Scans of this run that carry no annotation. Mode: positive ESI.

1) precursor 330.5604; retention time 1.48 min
162.0548 999
264.0171 429
282.0283 327
246.0075 270
208.0620 194
254.0334 185
238.0389 170
202.0168 158
218.0125 148
300.0399 141

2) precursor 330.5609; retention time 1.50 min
162.0556 999
282.0279 431
264.0189 251
208.0607 237
163.0569 161
236.0235 157
220.0286 154
246.0071 142
254.0305 133
238.0388 113

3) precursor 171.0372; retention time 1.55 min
162.0532 999
116.0499 687
161.0468 524
144.0433 345
133.0514 317
89.0365 169
134.0586 162
143.9677 126
128.9489 103
128.0267 99

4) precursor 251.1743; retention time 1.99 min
234.9521 999
216.9411 310
251.1731 298
198.9306 271
151.1232 195
235.9501 101
200.9429 68
217.9453 51
200.9665 50
172.0656 49

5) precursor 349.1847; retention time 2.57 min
349.1832 999
146.0981 143
330.0164 143
302.0227 121
189.0666 118
120.0797 111
113.1075 107
184.0085 105
86.0995 103
257.0545 103

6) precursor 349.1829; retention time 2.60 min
349.1816 999
105.0672 206
217.0845 184
133.1034 182
221.0863 169
282.0887 169
120.0785 167
283.1949 152
177.1247 150
156.0781 144

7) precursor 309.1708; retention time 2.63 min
209.1304 999
112.0409 461
193.0930 418
136.0374 387
147.0898 372
149.0677 300
294.9565 284
155.1194 282
107.0503 274
211.1114 264

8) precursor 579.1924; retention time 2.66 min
293.0136 999
295.0086 160
294.0176 144
187.1103 96
215.1365 77
192.1032 66
177.0562 66
309.0964 58
309.1662 54
241.1274 53

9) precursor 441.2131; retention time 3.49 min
137.0596 999
229.1553 803
441.2124 763
201.0555 525
225.0921 478
422.1573 417
120.0800 367
439.2348 336
267.1008 304
116.0685 298

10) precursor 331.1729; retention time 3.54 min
259.1524 999
331.1744 638
260.1535 164
107.0494 83
227.0624 67
209.0465 62
265.0872 52
247.0804 52
105.0657 48
133.1001 48

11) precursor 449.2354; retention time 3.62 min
377.2149 999
449.2343 987
378.2148 273
327.1190 184
120.0796 150
130.0841 124
116.0666 111
144.1012 107
166.0716 97
107.0498 93

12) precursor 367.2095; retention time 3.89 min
367.2091 999
93.0717 255
107.0496 250
169.0979 238
296.0898 235
112.1127 226
162.0166 212
133.0965 204
167.0746 204
205.0888 202

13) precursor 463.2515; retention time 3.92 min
391.2314 999
463.2521 847
392.2341 186
461.3012 129
110.0698 109
150.0575 94
449.1885 91
156.0755 79
192.0993 75
255.0878 65

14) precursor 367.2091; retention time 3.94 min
367.2079 999
365.1930 277
349.1974 239
146.0575 226
93.0712 200
194.0852 190
285.0981 161
130.0863 159
339.1442 153
348.2147 146

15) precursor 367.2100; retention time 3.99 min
367.2075 999
112.1131 341
103.0508 275
137.0612 239
349.1953 226
198.0490 218
171.1166 209
351.2166 209
119.0484 200
152.1476 188

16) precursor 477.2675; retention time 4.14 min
405.2449 999
477.2656 836
406.2487 290
369.1942 141
247.0848 95
229.0732 94
120.0813 93
351.1863 92
333.1748 84
433.1560 70

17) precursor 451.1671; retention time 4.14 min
369.1916 999
351.1831 816
211.0653 645
247.0860 561
433.1528 509
369.0635 461
110.0686 454
159.1192 435
448.2157 420
229.0754 417

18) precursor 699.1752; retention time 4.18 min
369.0643 999
387.0750 729
370.0685 196
388.0788 171
405.0844 35
371.0702 32
351.0512 27
389.0813 22
205.0139 21
281.1307 18

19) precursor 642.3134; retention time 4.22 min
642.3142 999
625.2660 22
206.1198 20
362.1465 19
381.1855 19
120.0782 19
177.0500 16
171.1081 15
228.1021 15
328.1736 15

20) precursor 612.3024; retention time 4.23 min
612.3035 999
210.0751 151
311.1731 121
159.0790 116
323.1584 111
610.2803 109
598.2150 102
610.3361 102
137.0585 99
145.0239 97

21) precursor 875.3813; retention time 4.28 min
875.3811 999
873.3645 86
147.1134 24
740.2999 21
177.0542 20
247.1345 19
142.9366 19
461.1972 19
463.2302 17
215.1374 17

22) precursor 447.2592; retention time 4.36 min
375.2354 999
447.2568 754
376.2366 173
124.0758 59
140.1062 42
143.0855 34
317.1932 29
377.2402 28
147.1178 26
253.1930 25

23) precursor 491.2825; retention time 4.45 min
491.2819 999
419.2615 770
420.2641 167
351.1868 75
369.1945 55
489.3171 41
333.1756 38
361.2183 36
283.2015 35
175.1495 33

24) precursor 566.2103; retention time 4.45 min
445.2273 999
427.2133 735
543.1891 510
409.2032 444
525.1811 442
446.2303 396
261.1231 274
563.3481 269
177.0545 216
564.3604 203

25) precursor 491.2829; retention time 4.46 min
491.2821 999
419.2614 687
420.2665 146
351.1872 97
489.3153 60
365.1559 47
369.1981 47
161.1001 42
333.1772 41
367.1306 34

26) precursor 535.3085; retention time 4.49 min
535.3081 999
463.2882 625
142.9393 122
464.2928 120
533.2074 84
533.3727 80
532.2021 74
412.2489 48
144.9348 36
125.0969 34

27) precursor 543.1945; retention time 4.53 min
445.2254 999
427.2175 592
543.1935 566
525.1785 313
446.2289 289
463.2346 266
428.2172 165
526.1837 154
425.1771 115
253.1886 88

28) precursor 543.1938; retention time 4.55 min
527.1985 999
411.2199 544
429.2303 477
447.2414 384
445.2216 259
509.1888 193
528.2018 183
393.2115 170
430.2339 155
448.2448 150

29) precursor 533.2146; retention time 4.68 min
142.9389 999
413.2655 173
533.2171 135
417.2362 59
355.2643 57
160.9476 50
531.3404 46
144.9355 45
228.1595 43
433.2572 42

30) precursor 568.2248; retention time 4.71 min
527.1983 999
411.2211 830
429.2314 825
447.2425 539
509.1869 397
545.2076 365
393.2094 284
528.2003 281
412.2238 208
430.2345 197

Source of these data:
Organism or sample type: Mus musculus
Acquired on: maXis
Treatment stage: Post-treatment
Material: feces
Treatment: drinking water only (control)
Time: day after treatment: d11
Method: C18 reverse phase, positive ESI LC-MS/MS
